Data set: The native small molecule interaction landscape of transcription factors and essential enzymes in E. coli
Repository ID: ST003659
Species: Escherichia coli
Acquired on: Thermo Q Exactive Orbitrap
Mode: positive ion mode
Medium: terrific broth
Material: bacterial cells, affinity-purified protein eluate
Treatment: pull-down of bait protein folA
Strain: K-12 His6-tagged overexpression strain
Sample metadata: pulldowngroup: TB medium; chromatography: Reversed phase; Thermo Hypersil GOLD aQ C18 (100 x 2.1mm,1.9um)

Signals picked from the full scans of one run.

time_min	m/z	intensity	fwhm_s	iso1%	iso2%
6.96	638.401	2.8e6	6	30	6
6.96	755.516	8.4e5	6	40	-
6.98	660.383	5.7e5	6	-	-
7.00	592.395	5.2e5	7	40	-
7.02	666.432	8.9e6	6	36	10
7.02	682.427	2.6e6	6	37	10
7.02	799.542	8.1e5	6	50	-
7.02	704.408	4.7e5	5	-	-
7.02	587.294	2.6e5	5	36	-
7.04	710.458	8.0e6	6	42	9
7.04	726.453	2.6e6	6	40	-
7.04	843.568	7.0e5	6	50	-
7.04	748.435	4.1e5	5	-	-
7.06	636.421	5.9e5	6	49	-
7.06	887.596	4.3e5	5	65	-
7.06	675.346	2.6e5	6	-	-
7.08	754.484	5.3e6	7	41	12
7.08	770.479	1.7e6	7	40	14
7.10	798.510	3.3e6	6	47	12
7.10	814.505	1.4e6	6	45	-
7.10	680.448	6.0e5	7	36	-
7.10	322.185	3.3e5	100	-	-
7.12	842.536	2.4e6	6	40	-
7.12	858.531	7.2e5	6	48	-
7.12	724.474	5.8e5	5	27	-
7.14	886.562	1.2e6	6	-	-
7.14	902.557	5.9e5	5	49	-
7.16	343.294	1.1e6	6	-	-
7.16	460.410	8.8e5	6	-	-
7.16	930.589	6.3e5	5	-	-
7.16	444.415	5.6e5	6	-	-
7.16	768.500	4.1e5	5	52	-
7.16	974.615	3.4e5	5	-	-
7.18	118.088	6.5e5	22	-	-
7.18	608.391	4.2e5	6	-	-
7.24	652.417	5.7e5	6	39	-
7.24	235.335	3.7e5	44	-	-
7.24	319.190	2.7e5	106	-	-
7.26	469.403	2.6e8	5	26	3
7.26	485.397	6.4e7	5	28	3
